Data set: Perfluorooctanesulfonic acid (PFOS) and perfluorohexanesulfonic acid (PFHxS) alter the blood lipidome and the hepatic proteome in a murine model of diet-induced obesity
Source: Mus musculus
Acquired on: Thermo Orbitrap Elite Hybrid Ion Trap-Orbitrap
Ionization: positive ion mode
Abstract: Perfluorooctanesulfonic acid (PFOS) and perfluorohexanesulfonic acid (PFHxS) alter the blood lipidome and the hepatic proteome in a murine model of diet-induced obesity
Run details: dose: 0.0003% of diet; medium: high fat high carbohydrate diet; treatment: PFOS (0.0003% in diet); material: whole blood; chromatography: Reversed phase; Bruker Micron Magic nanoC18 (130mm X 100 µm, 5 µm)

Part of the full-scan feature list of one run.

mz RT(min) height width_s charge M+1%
1151.279 50.11 1.8e5 32 1 113
947.218 50.11 1.7e5 40 1 86
875.199 50.11 1.7e5 44 - -
1077.260 50.11 1.7e5 32 1 96
521.118 50.11 1.7e5 52 1 34
1259.324 50.11 1.6e5 44 1 102
1226.298 50.11 1.5e5 36 1 82
667.175 50.11 1.5e5 40 1 54
1225.298 50.11 1.2e5 32 - -
637.092 50.11 1.2e5 60 1 57
447.100 50.11 1.1e5 52 1 26
579.106 50.11 1.1e5 52 1 53
553.389 50.11 1.0e5 81 1 31
653.124 50.11 9.8e4 52 1 57
373.080 50.11 9.4e4 65 1 19
1147.324 50.11 8.4e4 44 1 84
541.120 50.11 8.3e4 48 1 39
841.153 50.11 8.2e4 24 1 66
684.202 50.11 8.0e4 56 1 46
1073.305 50.11 6.3e4 52 1 70
707.168 50.11 6.3e4 40 1 54
1146.324 50.11 6.3e4 56 - -
801.160 50.11 6.0e4 56 1 69
1072.305 50.11 5.5e4 56 - -
639.628 50.11 5.5e4 52 1 41
727.143 50.11 5.4e4 44 1 63
569.384 50.11 4.9e4 36 1 35
1299.317 50.11 4.8e4 36 1 119
913.192 50.11 4.8e4 36 1 79
1220.342 50.11 4.7e4 52 1 107
711.110 50.11 4.7e4 56 1 58
601.178 50.11 4.2e4 44 1 42
988.210 50.11 4.1e4 28 1 72
1334.344 50.11 3.9e4 40 1 93
980.276 50.11 3.9e4 40 1 97
987.209 50.11 3.9e4 28 - -
477.000 50.11 3.7e4 114 - -
765.155 50.11 3.7e4 44 - -
758.221 50.11 3.6e4 56 1 71
1022.237 50.11 3.6e4 36 1 55
749.494 50.11 3.5e4 40 2 76
741.195 50.18 5.1e6 44 1 75
746.190 50.18 1.3e5 44 1 25
850.249 50.18 1.0e5 60 1 75
532.411 50.18 7.9e4 64 1 19
631.112 50.18 3.7e4 52 1 46
610.184 50.24 6.5e6 77 1 59
519.139 50.24 1.7e6 56 1 38
536.165 50.24 1.6e5 60 1 38
462.147 50.24 1.4e5 64 - -
399.005 50.24 3.6e4 163 - -
781.187 50.31 9.8e6 48 1 73
389.112 50.31 4.1e4 52 - -
503.108 50.37 1.6e7 64 1 50
415.037 50.37 2.6e6 163 1 31
401.341 50.37 8.0e4 32 1 33
797.160 50.37 7.9e4 65 1 66
776.233 50.44 3.7e6 52 1 72
373.098 50.44 3.5e5 242 1 5
507.101 50.44 3.3e5 56 1 15
374.097 50.44 3.7e4 225 - -
419.031 50.44 3.7e4 163 - -
803.168 50.71 3.5e4 57 - -
760.584 51.06 3.6e5 62 1 42
734.569 51.06 2.1e5 66 1 39
786.598 51.06 7.4e4 65 1 58
782.566 51.06 6.9e4 65 1 45
784.583 51.06 4.3e4 51 1 48
352.340 51.34 5.7e5 98 1 17
360.323 51.61 4.9e4 28 1 16
369.351 52.68 1.8e5 88 1 28
473.146 52.75 1.1e5 77 1 13
451.164 52.83 2.1e5 94 1 18
395.102 52.83 1.0e5 54 1 11
520.339 53.01 4.5e4 66 1 22
478.329 53.01 4.3e4 58 1 18
496.340 53.21 4.2e4 53 1 23
776.233 53.26 5.8e5 70 1 73
430.089 53.51 1.1e5 9 - -
